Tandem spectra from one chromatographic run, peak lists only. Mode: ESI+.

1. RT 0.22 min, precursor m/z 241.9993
TOP: 162.9938, 190.9890, 218.9841
HIGH: 163.9943
MID: 84.9607, 126.9733, 134.9980, 144.9825, 153.0098, 154.9678, 164.9914, 172.9787, 181.0047, 191.9902, 192.9887, 200.9725, 219.9850, 220.9805
LOW: 138.9715, 146.9812, 156.9744, 166.9916

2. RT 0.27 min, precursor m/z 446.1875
TOP: 104.0714
HIGH: 245.0499
MID: 87.0448, 127.0385, 145.0505, 183.0506, 263.0601, 365.0942
LOW: 86.0610, 105.0738, 143.0172, 161.0276, 192.0552, 203.0406, 227.0422, 233.0514, 246.0540, 264.0699, 273.0789, 275.0637, 366.0944, 425.1109

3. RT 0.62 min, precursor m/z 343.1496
TOP: 255.0970
HIGH: 123.0542
MID: 124.0408, 205.0596, 253.0805, 256.0977, 325.1419
LOW: 85.0271, 87.0454, 124.0601, 127.0388, 141.0662, 165.0642, 180.0612, 182.0523, 206.0629, 326.1285

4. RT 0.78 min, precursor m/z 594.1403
TOP: 177.0331
HIGH: 231.0424, 306.0743
MID: 130.0506, 139.0401, 242.0603, 288.0636
LOW: 76.0417, 135.0446, 145.0473, 159.0259, 178.0369, 186.0419, 213.0296, 279.0410, 291.0424, 307.0811, 313.0897, 321.0511, 365.1114

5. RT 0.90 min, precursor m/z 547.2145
TOP: 188.0699
MID: 146.0602, 189.0741, 205.0974
LOW: 159.0906, 206.1007

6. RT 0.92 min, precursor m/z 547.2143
TOP: 188.0710
MID: 146.0587, 189.0740, 205.0971
LOW: 159.0944

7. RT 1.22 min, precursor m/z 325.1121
TOP: 147.0439
MID: 119.0499, 148.0468, 165.0560
LOW: 85.0293, 127.0393, 145.0508, 177.0071

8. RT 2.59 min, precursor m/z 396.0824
TOP: 355.0995
HIGH: 129.0541, 313.0886
MID: 151.0374, 203.0213, 219.0170, 221.0353, 237.0288, 271.0413, 329.0548, 347.0662
LOW: 98.9750, 127.0380, 130.0571, 150.0288, 185.0115, 201.0059, 227.0517, 232.0723, 327.1039, 356.1016, 371.0977

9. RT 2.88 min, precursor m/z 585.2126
TOP: 405.1476
HIGH: 423.1570
MID: 302.1202, 406.1520, 407.1498, 424.1625, 585.2123
LOW: 202.1249, 283.1064, 284.1111, 303.1287, 311.1082, 312.0990, 320.1333, 359.1388, 360.1550, 377.1523, 387.1404, 425.1585, 558.0170

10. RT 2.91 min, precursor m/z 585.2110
TOP: 405.1490
HIGH: 423.1600
MID: 302.1197, 406.1509, 407.1484, 424.1642, 585.2127
LOW: 284.1068, 303.1269, 304.1330, 311.1067, 313.1197, 320.1272, 348.1305, 359.1383, 558.0134

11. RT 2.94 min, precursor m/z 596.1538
TOP: 179.0489, 308.0903
HIGH: 162.0221
MID: 135.0455, 139.0363, 151.0415, 233.0577
LOW: 76.0206, 123.0460, 130.0515, 163.0384, 170.0266, 180.0518, 234.0611, 245.0581, 271.0583, 289.0735, 291.0631, 291.0919, 301.0752, 309.0924, 310.0871

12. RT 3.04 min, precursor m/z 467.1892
TOP: 305.1367
MID: 149.0735, 306.1396, 338.1196, 450.1754, 467.1878
LOW: 131.0641, 132.0462, 140.0699, 142.0848, 261.1266, 275.0902, 287.1238, 321.0966

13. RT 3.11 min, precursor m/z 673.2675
TOP: 673.2676
LOW: 209.1518, 227.1603, 251.0625, 288.1043, 309.0479, 345.1199, 346.1283, 509.1915, 541.2272

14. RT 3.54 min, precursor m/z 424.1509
TOP: 302.1207
HIGH: 311.1058, 405.1479
MID: 208.0787, 274.1262, 283.1109, 284.1111, 303.1243, 312.1087, 320.1316, 377.1534, 406.1503
LOW: 109.0280, 111.0449, 121.0285, 285.0928, 285.1197, 304.1252, 313.1191, 330.1150, 359.1427, 387.1369

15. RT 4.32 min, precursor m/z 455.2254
TOP: 293.1718
MID: 294.1757, 455.2250

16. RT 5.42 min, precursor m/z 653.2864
TOP: 333.1446
HIGH: 315.1337
MID: 334.1537
LOW: 316.1312, 337.1000, 622.0254

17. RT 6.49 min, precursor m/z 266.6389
TOP: 184.0744
HIGH: 104.1079, 124.9995, 136.9306, 180.9563
MID: 86.0964, 98.9834, 118.9193, 128.9874, 139.0320, 146.9984, 149.0121, 154.9412, 162.9474, 166.0621, 172.9516, 181.0218, 190.9634, 198.9638, 216.9775, 228.9766, 240.0935

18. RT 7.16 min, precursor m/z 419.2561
TOP: 155.0095
HIGH: 98.9848, 183.0414
LOW: 121.0994

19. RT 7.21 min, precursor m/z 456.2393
TOP: 311.2581
MID: 148.9978
LOW: 81.0738, 95.0867, 98.9849, 121.1023, 127.0125, 135.1168, 153.1307, 155.0071, 183.0422, 201.0508, 218.9928, 237.2221, 312.2620

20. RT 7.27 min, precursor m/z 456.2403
TOP: 311.2578
MID: 127.0162, 148.9966, 155.0105, 183.0406, 312.2615
LOW: 97.1017, 98.9828, 121.1016, 135.1169, 201.0523, 223.0322, 237.2204, 313.2711, 351.2549, 413.2066, 441.2380

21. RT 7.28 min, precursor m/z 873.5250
TOP: 311.2582
HIGH: 183.0416
MID: 201.0515, 312.2618, 419.2566
LOW: 127.0159, 155.0112, 184.0453, 313.2644, 420.2563

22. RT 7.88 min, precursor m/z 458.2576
TOP: 313.2740
MID: 148.9971, 155.0102, 183.0407, 314.2736
LOW: 98.9839, 127.0141, 176.9942, 201.0506, 218.9979, 223.0288, 239.2289, 353.2676, 415.2271, 443.2509

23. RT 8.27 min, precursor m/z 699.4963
TOP: 573.4869
HIGH: 574.4905
MID: 183.0408, 261.2252, 313.2734, 575.4948
LOW: 93.0704, 109.0996, 121.0987, 239.2439, 335.2560, 365.1051

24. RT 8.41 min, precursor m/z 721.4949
TOP: 721.5029
HIGH: 595.4722
MID: 148.9965, 549.4879, 550.4882, 573.4924, 577.5068, 596.4732, 597.4848, 599.5026
LOW: 93.0709, 95.0845, 121.1018, 135.1188, 239.2389, 365.1045, 465.2327, 574.5000, 599.4603, 600.5049

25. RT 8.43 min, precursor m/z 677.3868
TOP: 677.3872
HIGH: 677.4819

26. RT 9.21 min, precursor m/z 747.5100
TOP: 575.5042
HIGH: 576.5079
MID: 603.5323
LOW: 95.0872, 109.1013, 123.1169, 148.9971, 151.1476, 184.0728, 239.2383, 263.2344, 313.2722, 337.2747, 577.5109, 604.5381, 621.4822, 622.4857, 744.4694

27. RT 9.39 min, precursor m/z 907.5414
TOP: 907.5387
LOW: 311.2588, 312.2627, 365.1072, 467.3720, 653.3198

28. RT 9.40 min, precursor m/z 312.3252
TOP: 312.3264
MID: 88.0762

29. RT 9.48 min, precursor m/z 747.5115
TOP: 575.5045
HIGH: 576.5056
MID: 148.9967, 603.5321
LOW: 109.1024, 184.0722, 239.2366, 263.2346, 309.2433, 313.2686, 335.2569, 337.2750, 365.1010, 433.2292, 573.4864, 577.5078, 599.5034, 604.5359, 621.4855, 622.4903, 744.4498, 745.4849

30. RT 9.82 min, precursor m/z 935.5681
TOP: 935.5700
LOW: 311.2594, 312.2595, 335.2599, 336.2620, 572.4778, 657.3463, 658.3487, 681.3485, 682.3474

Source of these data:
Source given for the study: food metagenome
Acquired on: maXis
Preparation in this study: Food samples extracted and analysed by untargeted LC-MS/MS on a Bruker maXis qTOF; injection volume and dilution vary between runs.
Sample: material: Mango_raw
Title: Qemistree Food data set with inputs
